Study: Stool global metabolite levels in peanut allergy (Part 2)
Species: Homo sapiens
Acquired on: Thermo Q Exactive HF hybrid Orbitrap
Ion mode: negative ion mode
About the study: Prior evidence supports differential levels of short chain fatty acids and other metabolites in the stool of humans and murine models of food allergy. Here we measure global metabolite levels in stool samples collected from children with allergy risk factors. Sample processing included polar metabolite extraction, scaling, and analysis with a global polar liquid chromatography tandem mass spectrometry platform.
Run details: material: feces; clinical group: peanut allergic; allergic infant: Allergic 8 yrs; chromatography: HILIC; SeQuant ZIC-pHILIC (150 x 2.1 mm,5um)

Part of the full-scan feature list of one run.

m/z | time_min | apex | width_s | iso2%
115.0391 | 27.87 | 4.4e4 | 15 | -
117.0182 | 27.87 | 4.2e4 | 12 | -
87.0078 | 27.89 | 4.9e4 | 8 | -
129.0550 | 27.93 | 6.6e4 | 16 | -
120.9715 | 27.93 | 4.7e4 | 20 | -
172.9165 | 27.95 | 2.7e5 | 50 | -
117.9621 | 27.95 | 8.3e4 | 10 | -
161.0450 | 27.97 | 4.9e4 | 15 | -
116.9352 | 27.99 | 1.0e5 | 5 | -
89.0381 | 27.99 | 9.3e4 | 5 | -
93.0178 | 27.99 | 5.5e4 | 20 | -
128.0346 | 27.99 | 4.4e4 | 9 | -
111.0191 | 28.01 | 4.9e4 | 22 | -
184.9288 | 28.01 | 4.6e4 | 10 | -
121.0287 | 28.03 | 1.8e5 | 50 | -
143.1070 | 28.03 | 1.6e5 | 30 | -
89.0081 | 28.03 | 1.0e5 | 6 | -
100.9651 | 28.05 | 4.2e4 | 13 | -
89.0386 | 28.07 | 9.5e4 | 21 | -
162.9393 | 28.07 | 4.6e4 | 44 | -
101.0234 | 28.09 | 6.4e4 | 25 | -
92.0334 | 28.09 | 4.8e4 | 30 | -
89.0082 | 28.14 | 9.7e4 | 20 | -
117.0185 | 28.22 | 5.1e4 | 26 | -
156.9389 | 28.22 | 4.6e4 | 11 | -
91.0388 | 28.25 | 8.3e4 | 25 | -
204.9128 | 28.27 | 1.7e5 | 38 | -
93.0178 | 28.27 | 4.7e4 | 5 | -
120.9715 | 28.29 | 4.2e4 | 21 | -
89.0085 | 28.34 | 7.3e4 | 16 | -
111.0192 | 28.36 | 5.2e4 | 23 | -
118.9567 | 28.36 | 4.1e4 | 12 | -
244.9054 | 28.38 | 4.7e4 | 42 | -
89.0384 | 28.40 | 8.7e4 | 12 | -
116.0708 | 28.42 | 1.3e5 | 70 | -
122.9667 | 28.42 | 1.2e5 | 15 | -
93.0003 | 28.49 | 7.9e4 | 40 | -
91.0387 | 28.54 | 7.5e4 | 12 | -
93.0178 | 28.54 | 4.7e4 | 9 | -
92.0334 | 28.54 | 4.3e4 | 20 | -
134.9604 | 28.56 | 8.0e4 | 38 | -
95.9791 | 28.56 | 6.6e4 | 43 | -
89.0388 | 28.60 | 9.0e4 | 11 | -
101.0234 | 28.60 | 6.4e4 | 37 | -
117.0185 | 28.62 | 4.2e4 | 17 | -
89.0080 | 28.65 | 8.9e4 | 16 | -
162.9595 | 28.67 | 1.1e5 | 20 | -
91.0388 | 28.69 | 7.6e4 | 9 | -
88.0394 | 28.73 | 1.1e5 | 130 | -
89.0384 | 28.78 | 8.5e4 | 5 | -
89.0086 | 28.80 | 6.1e4 | 25 | -
89.0387 | 28.82 | 8.4e4 | 7 | -
121.0287 | 28.84 | 1.4e5 | 37 | -
111.0192 | 28.87 | 4.3e4 | 13 | -
89.0384 | 28.89 | 8.6e4 | 10 | -
91.0389 | 28.91 | 9.0e4 | 13 | -
101.0234 | 28.91 | 5.7e4 | 19 | -
129.0549 | 29.00 | 4.8e4 | 22 | -
89.0385 | 29.04 | 9.0e4 | 6 | -
117.0185 | 29.08 | 4.7e4 | 26 | -
111.0191 | 29.08 | 4.5e4 | 27 | -
93.0179 | 29.10 | 5.3e4 | 22 | -
120.9716 | 29.10 | 4.3e4 | 37 | -
91.0389 | 29.13 | 8.6e4 | 14 | -
116.9587 | 29.13 | 4.8e4 | 10 | -
116.9588 | 29.21 | 4.0e4 | 15 | -
89.0084 | 29.23 | 9.2e4 | 26 | -
101.0234 | 29.26 | 6.2e4 | 28 | -
166.0537 | 29.28 | 7.7e4 | 99 | -
92.0335 | 29.28 | 4.1e4 | 13 | -
89.0383 | 29.30 | 9.3e4 | 13 | -
92.0334 | 29.39 | 4.5e4 | 78 | -
122.9668 | 29.41 | 1.8e5 | 68 | -
117.0186 | 29.46 | 4.0e4 | 21 | -
111.0190 | 29.48 | 4.1e4 | 16 | -
89.0388 | 29.54 | 8.9e4 | 9 | -
89.0383 | 29.59 | 7.7e4 | 5 | -
121.0287 | 29.61 | 1.3e5 | 16 | -
89.0080 | 29.64 | 9.1e4 | 20 | -
111.0191 | 29.72 | 4.8e4 | 20 | -
88.0394 | 29.83 | 8.8e4 | 8 | -
89.0082 | 29.88 | 9.4e4 | 13 | -
89.0390 | 29.88 | 6.6e4 | 15 | -
89.0384 | 29.94 | 9.2e4 | 8 | -
